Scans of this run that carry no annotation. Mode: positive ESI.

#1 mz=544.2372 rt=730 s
86.0962 1
196.1335 1
360.1174 8
361.1212 1
431.1550 18
432.1577 3
433.1623 1
544.2387 100

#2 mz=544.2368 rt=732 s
196.1330 1
360.1176 8
361.1199 1
431.1545 17
432.1568 4
544.2387 100

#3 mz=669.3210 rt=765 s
70.0648 2
96.0813 4
114.0914 40
115.0950 7
133.1004 4
203.1397 3
295.1429 2
300.1922 2
485.2023 8
486.2025 3
556.2390 100
557.2416 25
558.2454 4
669.3227 72

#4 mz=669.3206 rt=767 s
70.0649 2
96.0810 2
114.0916 41
115.0950 6
133.1019 3
223.1477 3
485.2017 11
486.2043 2
498.2849 2
556.2391 100
557.2413 32
558.2440 6
669.3223 81

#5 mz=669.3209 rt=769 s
70.0655 5
86.0961 3
96.0803 3
109.0649 2
114.0916 39
115.0954 8
133.1018 2
223.1499 2
273.0884 3
485.2021 8
499.2876 2
517.2977 2
556.2388 100
557.2424 28
558.2454 6
669.3231 72

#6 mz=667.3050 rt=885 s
70.0656 3
86.0967 3
95.0853 3
107.0859 3
109.0650 3
114.0546 5
114.0917 15
133.1010 3
185.1307 3
189.1273 2
191.1429 2
197.1322 4
199.1119 4
203.1400 8
225.1657 2
268.1667 2
269.0932 7
282.1805 2
300.1931 11
301.1955 3
334.1385 3
391.1962 4
483.1850 15
484.1919 4
504.2809 10
522.2363 2
538.2289 20
539.2317 4
554.2234 100
555.2276 26
556.2228 10
557.2307 2
651.3138 35
652.3129 12
653.3201 2
667.3076 73

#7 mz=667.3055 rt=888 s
114.0917 8
203.1399 5
269.0930 3
300.1925 6
370.1637 2
483.1863 16
484.1898 4
504.2809 4
538.2281 10
539.2320 3
554.2235 100
555.2260 32
556.2313 8
557.2239 2
651.3125 16
652.3157 7
667.3080 68

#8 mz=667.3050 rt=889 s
114.0917 9
203.1396 3
269.0929 3
300.1927 4
370.1642 3
483.1861 18
484.1895 4
504.2819 4
538.2281 8
539.2299 2
554.2236 100
555.2264 29
556.2271 6
651.3127 15
652.3142 5
667.3076 66

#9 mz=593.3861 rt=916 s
70.0653 1
86.0966 1
107.0852 1
114.0552 1
180.0655 1
196.0614 1
203.1394 1
217.1250 1
228.1016 1
298.1265 1
303.1266 1
312.1426 1
316.1872 2
338.1539 1
352.1750 1
354.1536 1
402.2270 1
420.2372 1
432.1993 2
464.2266 8
465.2281 1
482.2393 1
506.2379 1
556.2910 1
565.3136 1
574.3000 27
575.3036 10
576.2767 1
576.3119 4
577.3084 1
590.2953 2
590.3301 1
591.2977 1
591.3384 1
591.3692 1
593.3881 100

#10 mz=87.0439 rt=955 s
56.9648 33
60.0453 12
60.9863 12
65.9641 10
70.0644 100
71.9401 14
72.0455 13
72.9368 56
81.9376 11
87.0447 60

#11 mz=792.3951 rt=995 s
70.0651 8
100.0397 4
114.0555 4
169.0975 4
180.0650 6
187.1114 4
197.1290 7
203.1395 24
204.1425 3
215.1060 4
217.1251 3
218.1550 5
222.0766 4
258.1490 6
268.1655 6
282.1454 9
282.1813 4
296.1613 7
300.1924 100
301.1959 24
312.1596 3
314.1712 18
316.1887 4
352.1874 4
370.1627 6
399.2615 13
409.1713 7
413.2398 8
468.2822 5
478.2686 7
482.2995 4
494.2641 6
496.2768 19
497.2792 5
522.2583 7
671.2529 4

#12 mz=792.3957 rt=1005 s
70.0653 6
86.0965 2
100.0390 2
132.1019 3
169.0972 3
180.0655 3
183.0775 3
187.1116 5
192.0658 2
197.1291 5
203.1397 26
204.1417 3
268.1665 5
282.1459 7
282.1819 6
296.1608 9
300.1926 100
301.1955 17
314.1717 17
315.1745 4
352.1880 3
399.2617 8
409.1733 5
413.2412 7
468.2817 6
478.2682 5
479.2698 3
482.2974 3
494.2626 4
496.2771 14
497.2807 4
522.2572 11
523.2606 3
588.2147 3
671.2512 5
790.3870 4

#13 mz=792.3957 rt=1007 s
70.0653 6
72.0810 4
86.0963 4
100.0393 4
132.1023 2
169.0984 3
180.0655 2
183.0771 4
187.1102 6
197.1290 4
203.1396 24
268.1663 5
282.1456 6
282.1818 5
296.1618 9
300.1926 100
301.1960 17
314.1722 23
315.1749 4
352.1874 4
399.2610 8
409.1729 7
413.2405 8
468.2826 6
478.2671 9
494.2627 6
496.2775 16
497.2805 4
521.2596 2
522.2573 13
523.2612 4
588.2130 4
671.2513 6
672.2565 3
770.3190 3
790.3909 3

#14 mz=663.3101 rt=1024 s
70.0652 4
86.0967 8
100.0397 4
114.0545 2
133.1014 4
159.1168 3
173.1339 2
180.0668 3
185.1333 2
199.1119 3
201.1273 2
203.1395 13
204.1416 2
213.1644 2
227.1795 3
293.1006 2
300.1925 11
301.1957 2
308.1583 3
314.1628 3
316.1873 2
336.1329 3
340.1165 3
351.2330 2
369.2415 2
470.2922 4
479.1926 8
480.1948 3
488.3021 3
550.2286 100
551.2318 27
552.2356 6
663.3130 94

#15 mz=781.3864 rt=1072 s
159.1172 3
197.1308 34
198.1340 5
199.1105 2
201.1282 2
218.1545 4
240.1366 25
241.1399 4
258.1472 100
259.1506 17
386.1287 4
402.1898 31
403.1934 7

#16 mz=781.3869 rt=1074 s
159.1173 2
197.1307 31
198.1340 5
199.1105 2
218.1548 3
240.1366 24
241.1403 4
258.1472 100
259.1506 17
386.1283 3
402.1899 32
403.1935 7

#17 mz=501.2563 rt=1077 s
70.0648 2
84.0449 4
86.0964 3
89.0602 3
102.0549 3
107.0861 2
114.0560 2
133.1015 3
159.1168 3
165.0169 19
171.1183 2
173.1336 3
183.1170 4
185.1331 3
187.1482 3
197.1327 3
199.1142 2
199.1493 3
201.1268 3
209.1333 3
210.0071 2
211.1490 10
213.1273 3
218.1559 2
225.1651 10
227.1442 3
229.1592 2
234.0745 11
235.1491 2
249.1636 3
253.1589 6
266.1008 100
267.1038 13
274.1117 2
386.1291 2

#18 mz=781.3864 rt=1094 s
159.1174 3
197.1306 31
198.1341 5
199.1103 3
201.1283 2
218.1547 4
240.1367 24
241.1402 4
258.1473 100
259.1505 17
386.1284 3
402.1898 35
403.1932 8

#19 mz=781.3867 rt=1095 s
159.1172 3
197.1306 34
198.1341 5
199.1104 2
201.1279 3
218.1544 4
240.1365 25
241.1400 4
258.1471 100
259.1505 17
333.1494 2
386.1287 4
402.1896 36
403.1931 9

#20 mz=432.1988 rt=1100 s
86.0971 2
89.0590 3
93.0702 2
114.0549 2
131.0851 2
133.0642 2
147.1176 2
159.1181 5
173.1332 2
197.0425 100
198.0451 8
199.1125 3
201.1278 5
207.0870 3
217.1228 3
231.1388 3
233.1157 14
274.1107 3
274.1425 3
290.0868 2
292.1526 37

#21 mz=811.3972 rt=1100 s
197.0426 100
197.1302 12
198.0460 8
203.1400 5
218.1544 2
240.1368 9
258.1472 36
259.1509 6
292.1526 5
300.1924 9
402.1900 5
432.2001 2

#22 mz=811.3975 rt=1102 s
70.0652 3
197.0425 100
197.1306 13
198.0458 9
199.1101 2
203.1400 8
218.1546 2
240.1368 9
241.1401 2
258.1470 39
259.1506 6
292.1526 2
300.1928 13
314.1715 2
316.1878 2
402.1903 5
432.1986 2

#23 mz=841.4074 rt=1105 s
197.0424 100
197.1300 13
198.0459 9
198.1341 2
240.1366 10
258.1472 29
259.1507 5
432.1999 2

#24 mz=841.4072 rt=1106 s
197.0424 100
197.1299 13
198.0459 9
198.1338 2
218.1546 3
240.1367 10
258.1472 29
259.1504 5
432.2004 2

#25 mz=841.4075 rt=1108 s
197.0424 100
197.1299 14
198.0460 8
198.1340 2
218.1547 4
240.1367 10
258.1472 28
259.1506 5
432.2000 2

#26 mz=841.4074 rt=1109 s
197.0424 100
197.1299 14
198.0461 9
198.1340 2
218.1545 3
240.1366 10
258.1472 28
259.1506 5
432.2006 2

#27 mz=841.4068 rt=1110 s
197.0425 100
197.1299 14
198.0459 9
198.1340 2
218.1546 2
240.1366 11
258.1471 28
259.1505 5
432.2003 2

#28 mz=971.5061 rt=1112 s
197.0425 29
197.1303 4
198.0460 2
240.1369 3
258.1472 11
432.1975 2
544.2894 2
562.2997 100
563.3032 33
564.3062 7

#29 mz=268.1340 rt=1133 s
67.0538 10
69.0330 6
69.0708 10
70.9808 6
71.0858 8
81.0700 15
85.1031 7
91.0546 7
95.0847 12
97.9911 9
98.9730 6
98.9848 7
107.0866 6
109.1012 14
114.0539 11
121.0660 9
121.1014 6
133.0997 6
135.1168 8
147.1157 11
159.1174 7
189.0174 9
189.1268 12
192.0345 12
194.0853 6
210.0450 14
227.0815 16
228.0503 7
228.0806 6
234.0802 6
238.1032 6
243.0682 6
249.1026 6
251.1173 6
256.0862 6
268.1349 100

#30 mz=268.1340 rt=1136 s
79.0541 2
86.0607 2
91.0537 3
93.0695 2
95.0861 5
109.1018 2
117.0681 3
119.0853 2
159.1156 2
181.0768 20
192.0329 3
209.0720 39
210.0734 4
227.0823 100
228.0863 12
234.0801 2
237.0671 5
240.0554 2
255.0771 12
268.1355 16

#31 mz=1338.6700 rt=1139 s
203.1387 1
268.1668 1
282.1808 1
300.1928 6
301.1950 1
381.2146 1
383.2303 4
399.2618 4
400.2666 1
459.1309 4
460.1330 1
482.2989 5
483.3026 1
558.1981 1
592.2802 1
776.3637 1
786.3476 1
857.3840 16
858.3883 8
859.3936 3
860.3937 1
871.3634 3
872.3655 2
875.3965 1
944.3851 1
956.4508 4
957.4542 3
958.4672 3
959.4757 1
970.4370 1
1269.6190 6
1270.6233 4
1271.6222 2
1324.6235 1
1336.6569 1
1338.6750 100

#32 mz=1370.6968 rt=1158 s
102.0910 5
180.0668 2
203.1419 1
222.0790 2
270.1129 1
272.1290 1
300.1913 5
301.1955 1
312.1584 2
328.1532 1
330.1713 1
346.1670 1
358.2038 1
399.2617 9
400.2596 1
427.2215 4
459.1317 2
572.8370 1
573.8341 1
576.3177 3
592.2816 2
650.3146 2
651.3174 1
723.3328 2
731.3209 1
745.3196 2
746.3306 1
761.2888 1
777.3508 1
824.2830 1
857.3835 8
858.3856 3
859.3918 2
956.4564 5
957.4481 2
1370.7021 100

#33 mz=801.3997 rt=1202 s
70.0652 9
72.0809 3
86.0966 3
100.0395 4
132.1025 4
145.0648 4
169.0971 3
169.1338 3
180.0660 2
183.0768 5
187.1086 4
197.1291 6
203.1397 27
268.1661 7
282.1454 8
282.1821 6
296.1619 4
300.1924 100
301.1961 17
302.1966 2
314.1718 26
315.1750 4
316.1870 8
399.2610 7
413.2402 14
414.2430 3
478.2672 2
482.2978 3
496.2781 6
522.2576 4
536.3112 2

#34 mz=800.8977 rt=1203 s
70.0652 9
72.0808 5
86.0966 3
100.0397 3
117.0909 2
132.1024 3
145.0648 5
169.0969 3
169.1338 3
180.0658 3
183.0766 4
187.1089 3
197.1286 6
203.1394 25
204.1425 3
268.1657 5
282.1455 8
282.1818 5
296.1606 5
300.1923 100
301.1957 14
302.1967 2
314.1718 25
315.1742 4
316.1873 7
338.2081 2
399.2603 8
413.2394 12
414.2444 2
478.2680 2
482.2964 3
496.2778 5
522.2584 2
536.3087 3

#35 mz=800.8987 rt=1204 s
70.0650 9
72.0808 4
86.0966 2
100.0395 4
117.0911 2
132.1024 4
145.0652 4
169.0977 4
169.1335 3
180.0659 3
183.0772 4
187.1086 3
197.1290 6
203.1395 24
204.1429 3
268.1662 5
282.1456 8
282.1818 5
296.1612 4
300.1924 100
301.1958 16
314.1718 25
315.1754 4
316.1870 7
399.2617 8
413.2403 12
414.2435 3
478.2662 2
482.2973 2
496.2784 5
536.3094 2

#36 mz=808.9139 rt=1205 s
70.0651 8
72.0806 4
86.0966 4
100.0396 4
132.1020 3
145.0653 4
169.0976 4
169.1338 3
183.0770 3
197.1284 7
203.1394 28
204.1432 3
213.1245 3
268.1663 9
282.1454 5
282.1822 5
284.1613 7
296.1612 3
298.1774 3
300.1923 100
301.1956 17
314.1720 14
315.1749 3
316.1873 50
317.1903 9
399.2612 12
413.2409 6
415.2560 9
416.2590 2
435.2231 4
437.1938 4
482.2988 3
496.2765 5
498.2910 3
522.2564 4

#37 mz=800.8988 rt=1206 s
70.0651 9
72.0809 4
86.0966 3
100.0396 4
132.1026 3
145.0650 5
169.0972 4
169.1339 3
180.0659 3
183.0769 5
187.1082 4
197.1289 6
203.1396 27
204.1430 3
268.1661 6
282.1455 9
282.1819 5
296.1614 4
300.1924 100
301.1956 16
302.1993 2
314.1719 26
315.1753 4
316.1869 8
399.2616 7
413.2401 13
414.2431 3
482.2985 3
496.2764 4
522.2572 3
782.8901 2

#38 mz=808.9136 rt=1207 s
70.0651 8
72.0811 3
86.0964 4
100.0392 4
132.1021 3
145.0651 4
169.0973 3
183.0766 3
185.0924 3
187.1081 3
197.1286 7
203.1393 27
204.1423 3
268.1663 8
282.1453 4
282.1806 5
284.1611 7
298.1762 3
300.1921 100
301.1954 15
314.1716 13
316.1872 54
317.1906 9
399.2612 11
400.2643 3
413.2398 6
415.2557 10
416.2415 3
416.2580 2
435.2212 4
437.1945 4
496.2778 4
498.2918 3
518.2577 2
522.2562 3
538.3230 3

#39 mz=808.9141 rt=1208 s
70.0651 6
72.0805 4
86.0962 3
100.0396 4
132.1023 4
145.0652 4
169.0971 3
169.1337 3
183.0767 3
187.1077 3
197.1288 7
203.1394 28
204.1429 3
213.1240 3
268.1659 9
282.1457 3
282.1820 6
284.1618 8
296.1624 3
298.1778 3
300.1926 100
301.1959 16
314.1720 13
316.1877 58
317.1906 10
399.2615 12
400.2648 3
413.2397 6
415.2560 9
416.2437 3
435.2217 5
437.1949 5
482.2980 3
496.2770 5
498.2909 3
522.2567 4

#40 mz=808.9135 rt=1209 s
70.0650 7
72.0809 3
86.0968 4
100.0396 4
132.1024 3
145.0651 4
169.0976 4
180.0654 3
185.0928 3
197.1286 7
203.1395 27
204.1420 3
213.1233 3
268.1658 9
282.1456 4
282.1819 6
284.1609 6
296.1607 3
298.1765 4
300.1923 100
301.1953 14
314.1716 13
315.1754 3
316.1872 51
317.1900 10
399.2611 11
400.2643 3
413.2397 6
415.2559 10
416.2434 3
435.2230 6
437.1938 4
496.2787 4
498.2911 3
518.2591 3
522.2568 4

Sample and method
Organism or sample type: Streptomyces
Mass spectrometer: maXis
Preparation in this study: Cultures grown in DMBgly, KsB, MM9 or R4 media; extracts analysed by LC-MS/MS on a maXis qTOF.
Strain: DH12
Medium: R4
Dataset: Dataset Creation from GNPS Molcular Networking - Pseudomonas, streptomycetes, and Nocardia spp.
